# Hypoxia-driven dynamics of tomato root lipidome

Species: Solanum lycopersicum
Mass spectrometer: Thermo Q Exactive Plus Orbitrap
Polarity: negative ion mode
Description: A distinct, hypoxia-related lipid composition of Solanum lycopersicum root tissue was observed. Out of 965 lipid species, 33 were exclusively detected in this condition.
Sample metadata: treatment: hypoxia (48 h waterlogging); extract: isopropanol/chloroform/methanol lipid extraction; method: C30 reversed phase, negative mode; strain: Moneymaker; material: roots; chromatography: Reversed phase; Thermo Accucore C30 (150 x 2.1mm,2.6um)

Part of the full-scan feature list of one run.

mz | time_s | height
425.3060 | 417 | 6.4e4
146.9221 | 417 | 1.2e5
158.9673 | 417 | 8.5e4
465.3040 | 417 | 7.5e4
158.9095 | 417 | 6.8e4
528.1484 | 417 | 6.1e4
160.9781 | 418 | 1.4e5
112.9808 | 418 | 1.2e5
113.9874 | 419 | 4.1e5
158.9682 | 419 | 8.8e4
117.9176 | 419 | 2.8e5
134.9204 | 420 | 1.3e5
113.0236 | 420 | 9.9e4
113.0227 | 421 | 1.1e5
115.9602 | 421 | 7.0e4
142.9277 | 425 | 5.5e5
117.9176 | 425 | 3.1e5
100.9244 | 425 | 2.9e5
131.9143 | 425 | 2.8e5
115.8793 | 425 | 7.4e4
257.9083 | 425 | 2.0e5
130.9276 | 425 | 2.0e5
144.9161 | 425 | 7.3e4
142.9277 | 426 | 5.8e5
134.8933 | 426 | 4.4e5
144.9281 | 426 | 8.3e4
117.9176 | 427 | 3.4e5
112.9800 | 428 | 9.1e4
115.9150 | 428 | 8.1e4
144.9168 | 428 | 8.0e4
606.4090 | 429 | 8.5e4
144.9164 | 429 | 7.9e4
605.4058 | 431 | 1.9e5
561.3792 | 431 | 1.5e5
440.1868 | 432 | 1.1e5
144.9779 | 432 | 7.0e4
113.0231 | 433 | 1.2e5
112.9807 | 433 | 8.6e4
144.9172 | 433 | 8.0e4
119.9229 | 433 | 6.9e4
301.9037 | 434 | 5.9e4
117.9349 | 436 | 5.8e5
100.9244 | 436 | 2.7e5
112.9449 | 436 | 8.0e4
144.8653 | 436 | 6.8e4
418.8759 | 436 | 6.1e4
131.9143 | 436 | 2.5e5
214.9086 | 436 | 6.1e4
142.9277 | 437 | 5.9e5
113.0225 | 437 | 8.9e4
112.9803 | 437 | 8.6e4
200.8510 | 438 | 8.9e4
115.8783 | 440 | 7.4e4
100.9244 | 441 | 2.6e5
131.9143 | 441 | 2.6e5
605.4056 | 443 | 2.1e5
113.9248 | 443 | 5.8e5
100.9244 | 443 | 3.0e5
144.9281 | 443 | 9.6e4
144.9795 | 443 | 7.3e4
115.8794 | 444 | 7.6e4
144.9162 | 445 | 7.8e4
115.9151 | 445 | 7.7e4
112.9804 | 445 | 7.9e4
113.0237 | 446 | 7.3e4
112.9802 | 447 | 8.5e4
134.9205 | 448 | 1.4e5
144.9166 | 448 | 7.8e4
610.4085 | 448 | 6.3e4
113.9248 | 449 | 5.7e5
117.9176 | 449 | 3.6e5
101.9322 | 449 | 3.2e5
146.9206 | 449 | 3.2e5
114.9326 | 449 | 3.1e5
115.9155 | 449 | 8.9e4
112.9453 | 449 | 8.4e4
115.8787 | 449 | 8.2e4
144.8658 | 449 | 7.5e4
135.8935 | 449 | 6.3e4
118.9227 | 449 | 5.5e5
113.0237 | 450 | 7.7e4
131.9142 | 452 | 2.5e5
113.0229 | 453 | 1.2e5
112.9798 | 453 | 7.9e4
115.9603 | 454 | 7.0e4
115.9151 | 455 | 8.7e4
144.9162 | 455 | 7.2e4
114.9326 | 456 | 3.1e5
606.4087 | 456 | 8.2e4
173.9252 | 456 | 2.0e5
115.9157 | 456 | 7.1e4
655.4423 | 456 | 1.4e5
112.9807 | 456 | 7.6e4
134.9205 | 457 | 1.2e5
115.8793 | 457 | 8.2e4
144.8663 | 457 | 7.1e4
792.4815 | 458 | 1.9e5
112.9801 | 458 | 9.6e4
160.8914 | 458 | 6.0e4
121.0280 | 460 | 1.4e5
113.0237 | 460 | 8.7e4
112.9462 | 460 | 7.5e4
162.8922 | 461 | 6.9e4
158.9895 | 461 | 7.1e4
580.3616 | 461 | 1.4e5
144.9166 | 461 | 7.6e4
449.3633 | 463 | 6.0e4
522.3560 | 464 | 2.4e5
115.8784 | 464 | 7.2e4
100.9244 | 465 | 2.7e5
144.9777 | 465 | 7.0e4
118.9227 | 465 | 5.1e5
134.8933 | 465 | 4.3e5
117.9176 | 465 | 3.4e5
115.9151 | 465 | 8.1e4
734.4763 | 467 | 6.0e4
112.9801 | 469 | 9.4e4
115.9593 | 470 | 7.7e4
144.9788 | 470 | 6.5e4
112.9804 | 472 | 1.1e5
210.9157 | 472 | 9.9e4
112.9446 | 472 | 8.6e4
144.9164 | 472 | 8.4e4
115.8782 | 472 | 6.9e4
144.8646 | 472 | 6.5e4
113.9248 | 473 | 5.2e5
113.0228 | 474 | 1.3e5
134.9205 | 475 | 1.2e5
327.2903 | 475 | 1.2e5
112.9459 | 476 | 9.3e4
144.8666 | 476 | 6.7e4
131.9143 | 476 | 2.4e5
840.5392 | 476 | 8.0e4
113.9875 | 478 | 3.3e5
704.4293 | 478 | 1.3e5
641.4631 | 478 | 6.8e4
101.9322 | 479 | 3.0e5
100.9244 | 479 | 2.7e5
158.9895 | 479 | 6.7e4
117.9176 | 480 | 3.1e5
112.9802 | 480 | 1.1e5
144.9166 | 480 | 8.3e4
336.8554 | 480 | 7.3e4
143.0701 | 480 | 6.6e4
113.0232 | 480 | 1.3e5
115.9602 | 480 | 6.6e4
144.9794 | 480 | 5.8e4
113.9248 | 481 | 4.9e5
118.9233 | 482 | 4.2e5
669.4582 | 482 | 3.0e5
112.9455 | 482 | 9.2e4
115.8792 | 482 | 6.9e4
113.9248 | 483 | 4.6e5
112.9803 | 483 | 1.1e5
142.9277 | 485 | 5.0e5
113.9248 | 486 | 5.0e5
100.9244 | 486 | 2.6e5
115.9152 | 486 | 7.3e4
158.9675 | 486 | 6.0e4
115.9591 | 486 | 6.9e4
112.9805 | 487 | 1.3e5
112.9806 | 487 | 1.1e5
399.3477 | 488 | 6.5e4
158.9674 | 488 | 6.3e4
429.1893 | 489 | 9.9e4
542.1641 | 489 | 8.7e4
158.9085 | 489 | 5.8e4
112.9799 | 490 | 1.5e5
113.0228 | 491 | 1.6e5
115.8794 | 492 | 6.7e4
133.9222 | 492 | 4.1e5
117.9176 | 492 | 3.1e5
130.9276 | 492 | 1.8e5
112.9457 | 492 | 1.4e5
103.0385 | 492 | 9.7e4
794.4974 | 492 | 9.6e4
112.9803 | 494 | 1.5e5
100.9244 | 495 | 2.6e5
113.0221 | 495 | 1.4e5
112.9443 | 495 | 1.2e5
158.9895 | 495 | 9.3e4
271.0158 | 495 | 6.1e4
112.9873 | 496 | 1.1e5
428.1868 | 497 | 3.4e5
593.4055 | 497 | 1.3e5
248.9601 | 497 | 1.2e5
383.1893 | 497 | 2.3e5
158.9674 | 498 | 8.6e4
113.9874 | 499 | 4.7e5
142.9277 | 499 | 4.4e5
134.8933 | 499 | 4.2e5
113.0227 | 499 | 1.8e5
160.9781 | 499 | 1.4e5
112.9807 | 499 | 1.3e5
146.9222 | 499 | 1.1e5
158.9811 | 499 | 8.6e4
159.0397 | 499 | 7.7e4
115.9157 | 499 | 6.7e4
130.9276 | 500 | 1.9e5
112.9802 | 500 | 1.4e5
